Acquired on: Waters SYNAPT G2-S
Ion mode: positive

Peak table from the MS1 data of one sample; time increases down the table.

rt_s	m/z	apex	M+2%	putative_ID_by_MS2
33	144.991	5.0e3	-
37	170.091	8.2e4	-
37	164.929	1.1e4	-
37	284.877	6.2e3	-
37	136.930	5.8e3	-
42	114.065	1.5e5	-
42	144.101	9.3e4	-
42	124.086	2.5e3	-
42	125.070	2.4e3	-
45	156.076	3.8e3	-
45	146.117	3.2e3	-
45	152.070	2.4e3	-
45	114.091	2.3e3	-
50	152.031	8.5e3	-
50	252.970	4.5e3	-
50	130.049	3.9e3	-
50	282.117	3.4e3	-
50	230.137	3.3e3	-
50	150.077	3.0e3	-
50	158.117	2.3e3	-
54	229.153	1.4e5	-
54	215.015	8.1e4	1
54	236.997	1.8e4	-
54	181.071	1.0e4	-
54	142.085	8.9e3	-
54	137.045	6.9e3	-
54	423.004	6.8e3	-
54	393.979	6.2e3	-
54	124.075	3.9e3	-
54	132.986	3.5e3	-
54	185.102	2.7e3	-
54	112.039	2.5e3	-
54	328.954	2.4e3	-
54	157.071	2.4e3	-
54	160.096	2.4e3	-
57	166.071	3.7e4	-
57	262.126	1.1e4	-
57	201.954	7.0e3	-
57	367.061	4.9e3	-
57	222.072	3.1e3	-
57	149.045	2.7e3	-
57	384.184	2.7e3	-
57	231.143	2.4e3	-
62	160.107	2.2e4	-
62	344.056	1.6e4	-
62	247.127	8.8e3	-
62	220.118	7.7e3	-
62	136.075	7.1e3	-
62	235.117	6.9e3	-
62	118.086	6.2e3	-
62	199.106	6.2e3	-
62	248.147	5.5e3	-
62	182.079	4.2e3	-
62	184.057	4.2e3	-
62	215.138	4.1e3	-
62	181.096	3.9e3	-
62	180.101	3.7e3	-
62	116.106	3.3e3	-
62	123.043	3.1e3	-
62	165.054	3.0e3	-
62	212.052	2.9e3	-
62	119.048	2.8e3	-
62	240.083	2.6e3	-
62	147.043	2.1e3	-
65	122.096	9.8e3	-
65	284.018	4.5e3	-
65	379.082	3.9e3	-
65	216.031	3.7e3	-
65	194.080	3.0e3	-
65	357.101	2.9e3	-
65	204.062	2.8e3	-
65	305.999	2.8e3	-
70	241.153	2.1e4	-
70	341.045	3.9e3	-
70	185.066	3.7e3	-
70	231.082	3.6e3	-
70	143.033	3.0e3	-
70	198.073	2.7e3	-
70	169.096	2.4e3	-
70	288.120	2.4e3	-
70	121.064	2.3e3	-
74	218.080	1.0e4	-
74	129.054	6.0e3	-
74	245.159	4.8e3	-
74	326.084	4.7e3	-
74	156.137	3.3e3	-
74	164.106	3.0e3	-
74	169.133	2.8e3	-
78	174.123	8.1e4	-
78	136.038	1.9e4	-
78	125.023	7.4e3	-
78	175.047	6.3e3	-
78	180.980	3.6e3	-
78	104.070	2.7e3	-
82	153.065	1.7e5	-
82	276.142	3.4e4	-
82	343.061	3.3e4	-
82	173.077	2.8e4	18
82	120.080	2.6e4	-
82	256.116	1.0e4	-
82	167.030	3.4e3	-
82	103.054	3.2e3	-
82	237.017	2.6e3	-
85	154.049	4.0e4	-
85	166.049	1.1e4	-
85	182.066	9.2e3	-
85	218.137	7.3e3	-
85	311.071	6.1e3	-
85	184.059	6.0e3	-
85	239.098	5.2e3	-
85	251.135	3.9e3	-
85	187.057	3.9e3	-
85	145.049	3.3e3	-
85	148.038	3.2e3	-
85	140.081	2.2e3	-
90	257.111	1.2e4	-
90	260.147	1.0e4	-
90	203.080	9.8e3	-
90	221.091	6.1e3	-
90	130.064	2.9e3	-
90	157.075	2.8e3	-
90	279.092	2.6e3	-
90	158.059	2.5e3	-
93	140.069	2.2e3	-
98	183.050	5.2e4	-
98	262.163	3.1e4	-
98	150.090	1.5e4	-
98	249.083	1.1e4	-
98	227.101	8.0e3	-
98	178.121	3.1e3	-
102	167.055	1.8e5	-
102	367.147	7.5e4	-	C17H23N2O7+
102	303.093	2.5e4	-
102	223.104	1.5e4	-
102	110.034	1.4e4	-
102	288.142	8.0e3	-
102	247.106	7.5e3	-
102	240.084	5.3e3	-
102	201.072	4.5e3	-
102	316.094	4.0e3	-
102	180.101	3.5e3	-
102	210.074	3.0e3	-
102	161.070	2.3e3	-
106	327.066	2.0e5	-
106	242.098	1.2e5	-
106	290.157	1.1e5	2
106	120.080	1.1e5	-
106	256.116	6.3e4	-
106	154.049	4.0e4	-
106	129.054	3.1e4	-
106	182.077	2.5e4	-
106	417.096	2.1e4	-
106	181.096	1.9e4	-
106	248.092	1.8e4	-
106	166.085	1.7e4	-
106	184.095	1.5e4	-
106	103.054	1.3e4	-
106	163.085	9.6e3	-
106	291.093	7.5e3	-
106	153.053	7.2e3	-
106	224.126	7.0e3	-
106	192.101	6.5e3	-
106	221.090	6.1e3	-
106	169.096	5.8e3	-
106	204.064	5.2e3	-
106	107.048	5.1e3	-
106	126.054	4.9e3	-
106	224.089	4.9e3	-
106	138.090	4.5e3	-
106	135.043	4.3e3	-
106	253.067	4.0e3	-
106	325.050	3.9e3	-
106	213.073	3.8e3	-
106	192.064	3.2e3	-
106	375.220	3.0e3	-
106	220.058	2.6e3	-
106	124.075	2.3e3	-
110	180.087	1.9e5	-
110	302.157	1.6e5	-
110	181.071	1.5e5	-
110	367.060	2.8e4	-
110	231.082	2.7e4	-
110	132.044	2.6e4	-
110	148.111	2.5e4	-
110	171.062	1.2e4	-
110	369.077	1.2e4	-
110	170.079	1.0e4	-
110	274.163	1.0e4	-
110	237.122	8.9e3	-
110	217.102	8.7e3	-
110	164.106	8.5e3	-
110	183.076	8.5e3	-
110	222.073	6.9e3	-
110	196.095	6.6e3	-
110	229.116	6.3e3	-
110	124.038	5.1e3	-
110	208.095	5.1e3	-
110	178.085	4.6e3	-
110	116.070	4.6e3	-
110	193.047	4.3e3	-
110	206.116	4.1e3	-
110	212.090	3.9e3	-
110	194.116	3.9e3	-
110	240.121	3.5e3	-
110	209.091	3.4e3	-
110	243.082	3.2e3	-
110	382.110	2.5e3	-
110	241.067	2.4e3	-
110	200.069	2.3e3	-
110	226.068	2.3e3	-
114	207.109	2.0e5	-
114	314.157	2.8e4	-
114	247.127	1.8e4	-
114	209.126	1.6e4	-
114	201.122	1.4e4	-
114	174.090	1.3e4	-
114	255.132	1.1e4	-
114	137.059	1.0e4	-
114	339.088	9.9e3	-
114	172.096	9.5e3	-
114	213.122	9.4e3	-
114	132.101	8.9e3	-
114	130.049	7.5e3	-
114	255.082	7.0e3	-
114	238.105	6.7e3	-
114	367.096	6.4e3	-
114	383.091	5.8e3	-
114	277.114	5.5e3	-
114	267.131	5.1e3	-
114	154.085	4.9e3	-
114	250.106	4.6e3	-
114	155.069	4.6e3	-
114	178.049	4.5e3	-
114	210.111	4.4e3	-
114	152.106	3.6e3	-
114	205.096	3.6e3	-
114	222.111	3.2e3	-
114	234.075	3.0e3	-
114	139.038	3.0e3	-
114	218.079	3.0e3	-
114	251.100	3.0e3	-
114	299.107	2.7e3	-
114	173.055	2.7e3	-
114	368.094	2.6e3	-
114	236.127	2.5e3	-
114	413.101	2.4e3	-
114	286.070	2.3e3	-
114	370.110	2.2e3	-
114	141.054	2.2e3	-
114	241.117	2.2e3	-
119	316.173	1.7e5	-
119	211.056	1.7e5	-
119	151.038	8.3e4	-
119	190.048	6.9e4	-
119	162.054	3.0e4	-
119	188.069	1.8e4	-
119	281.147	1.8e4	-
119	176.069	1.3e4	-
119	344.204	1.2e4	-
119	352.100	1.2e4	-
119	136.061	1.1e4	-
119	190.085	9.8e3	-
119	146.059	9.7e3	-
119	197.091	8.4e3	-
119	567.124	7.6e3	-
119	134.059	6.0e3	-
119	385.143	5.6e3	-
119	377.081	5.5e3	-
119	423.085	5.0e3	-
119	223.057	4.8e3	-
119	230.116	4.8e3	-
119	437.101	4.8e3	-
119	183.112	4.7e3	-
119	366.115	4.6e3	-
119	245.080	4.3e3	-
119	163.037	4.3e3	-
119	167.068	4.1e3	-
119	325.122	4.1e3	-
119	453.096	3.9e3	-
119	369.113	3.6e3	-
119	125.059	3.3e3	-
119	198.111	3.2e3	-
119	157.048	3.2e3	-
119	439.117	3.2e3	-
119	292.116	3.1e3	-
119	227.138	3.1e3	-
119	396.126	3.0e3	-
119	411.123	2.9e3	-
119	177.101	2.7e3	-
119	169.048	2.6e3	-
119	111.043	2.6e3	-
119	384.126	2.6e3	-
119	290.100	2.6e3	-
119	427.117	2.5e3	-
119	278.100	2.4e3	-
122	309.139	4.0e4	-
122	185.079	3.8e4	-
122	288.178	3.6e4	-
122	147.043	1.7e4	-
122	197.127	1.4e4	-
122	346.219	1.3e4	-
122	272.091	1.3e4	-
122	362.081	1.3e4	-
122	338.084	1.2e4	-
122	261.121	9.6e3	-
122	165.053	6.9e3	-
122	269.148	6.4e3	-
122	427.152	5.9e3	-
122	195.063	5.9e3	-
122	194.079	5.9e3	-
122	149.058	5.1e3	-
122	236.090	4.9e3	-
122	252.083	4.9e3	-
122	327.138	4.6e3	-
122	357.113	4.6e3	-
122	197.078	3.9e3	-
122	403.154	3.9e3	-
122	283.075	3.6e3	-
122	252.121	3.5e3	-
122	234.111	3.0e3	-
122	426.139	2.5e3	-
122	452.151	2.4e3	-
122	280.115	2.2e3	-
127	395.091	4.4e4	-
127	138.065	4.1e4	-
127	393.076	1.5e4	-
127	365.080	1.0e4	-
127	409.107	8.7e3	-
127	263.137	7.8e3	-
127	232.095	5.3e3	-
127	381.076	5.2e3	-
127	181.084	4.4e3	-
127	379.096	3.8e3	-
127	293.112	3.1e3	-
127	211.093	2.8e3	-
127	246.111	2.3e3	-
127	279.081	2.2e3	-
131	330.188	1.3e5	-
131	399.123	3.8e4	-
131	266.137	2.4e4	-
131	351.065	2.3e4	-
131	219.062	1.6e4	-
131	423.122	1.4e4	-
131	401.138	1.1e4	-
131	235.056	8.3e3	-
131	276.122	8.0e3	-
131	179.069	7.7e3	-
131	203.080	6.9e3	-
131	164.070	5.4e3	-
131	225.072	5.1e3	-
131	207.063	5.1e3	-
131	407.091	4.8e3	-
131	276.083	4.4e3	-
131	311.144	4.0e3	-
131	437.136	3.5e3	-
131	271.112	3.3e3	-
131	227.087	3.3e3	-
131	549.115	3.2e3	-
131	313.122	3.1e3	-
131	135.079	2.8e3	-
131	425.101	2.6e3	-
135	287.098	2.2e6	-
135	130.049	1.6e6	-
135	248.090	2.8e5	-
135	136.075	2.2e5	-
135	129.065	2.0e5	-
135	247.106	1.7e5	-
135	147.075	1.1e5	-
135	220.095	3.2e4	-
135	340.100	7.0e3	-
135	242.078	2.6e3	-
135	249.109	2.5e3	-
135	282.130	2.1e3	-
139	265.115	1.3e6	1	C13H16N2O4 [M+H]+
139	118.064	8.5e4	-
139	202.046	6.5e4	-
139	340.172	5.4e4	-
139	243.132	5.3e4	-
139	283.113	2.7e4	-
139	226.105	2.6e4	-
139	145.027	1.3e4	-
139	274.066	1.0e4	-
139	316.118	1.0e4	-
139	225.122	8.9e3	-
139	123.044	7.4e3	-
139	180.064	6.1e3	-
139	353.081	6.0e3	-
139	251.137	5.3e3	-
139	263.088	3.5e3	-
139	293.098	3.3e3	-
139	117.033	3.0e3	-
139	251.088	2.6e3	-
139	186.053	2.5e3	-
139	385.108	2.5e3	-
139	449.101	2.3e3	-
139	105.069	2.2e3	-
139	246.073	2.2e3	-
143	391.096	3.5e4	-
143	130.065	3.4e4	-
143	177.053	2.7e4	-
